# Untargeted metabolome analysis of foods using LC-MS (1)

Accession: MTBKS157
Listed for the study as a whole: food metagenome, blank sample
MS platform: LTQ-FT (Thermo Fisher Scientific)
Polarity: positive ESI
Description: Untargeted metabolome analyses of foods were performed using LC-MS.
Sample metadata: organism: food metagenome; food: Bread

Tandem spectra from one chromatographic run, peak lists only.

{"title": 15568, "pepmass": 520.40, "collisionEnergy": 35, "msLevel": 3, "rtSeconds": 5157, "mzs": [502.4691, 184.0526], "intensities": [100, 80]}

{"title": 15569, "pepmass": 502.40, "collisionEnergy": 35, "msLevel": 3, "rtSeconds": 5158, "mzs": [443.3649, 324.9976, 307.2556], "intensities": [100, 4, 4]}

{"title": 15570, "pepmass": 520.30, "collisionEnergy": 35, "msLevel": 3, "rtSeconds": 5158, "mzs": [502.4529, 183.9982], "intensities": [100, 61]}

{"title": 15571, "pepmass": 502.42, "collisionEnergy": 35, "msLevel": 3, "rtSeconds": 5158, "mzs": [444.3618, 443.2094, 307.6075], "intensities": [28, 100, 4]}

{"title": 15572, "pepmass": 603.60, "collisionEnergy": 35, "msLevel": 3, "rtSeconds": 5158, "mzs": [574.1386, 529.5547, 511.8794, 329.0709, 321.2761, 319.4916, 266.6227, 265.2908, 263.2079, 245.3885, 227.2017, 217.5282, 203.3165], "intensities": [45, 39, 30, 29, 12, 11, 20, 100, 73, 11, 11, 23, 8]}

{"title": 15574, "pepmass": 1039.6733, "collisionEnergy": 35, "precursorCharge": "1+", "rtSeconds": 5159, "mzs": [980.2567, 703.3291, 534.4200, 520.3194, 502.4514], "intensities": [5, 16, 8, 100, 39]}

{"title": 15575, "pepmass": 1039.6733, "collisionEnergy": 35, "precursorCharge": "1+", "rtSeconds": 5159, "mzs": [703.3170, 534.4348, 521.2523, 520.2731, 503.4459, 502.4194], "intensities": [14, 5, 20, 100, 9, 28]}

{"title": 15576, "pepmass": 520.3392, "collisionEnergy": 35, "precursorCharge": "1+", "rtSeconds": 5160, "mzs": [504.4966, 503.3782, 186.0263, 185.0110, 183.9909], "intensities": [84, 100, 12, 31, 86]}

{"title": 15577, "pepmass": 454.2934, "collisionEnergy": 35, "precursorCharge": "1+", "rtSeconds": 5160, "mzs": [436.1710, 393.1721, 313.2952], "intensities": [100, 6, 40]}

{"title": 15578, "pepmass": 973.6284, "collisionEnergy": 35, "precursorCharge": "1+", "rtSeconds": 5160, "mzs": [808.5961, 521.0541], "intensities": [27, 100]}

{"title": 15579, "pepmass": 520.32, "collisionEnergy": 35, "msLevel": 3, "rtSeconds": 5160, "mzs": [502.5031, 184.0128], "intensities": [100, 74]}

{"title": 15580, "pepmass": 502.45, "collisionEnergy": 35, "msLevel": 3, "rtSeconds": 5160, "mzs": [443.3792, 319.5154, 307.3575, 201.1969, 181.0764, 163.0132], "intensities": [100, 4, 7, 4, 6, 6]}
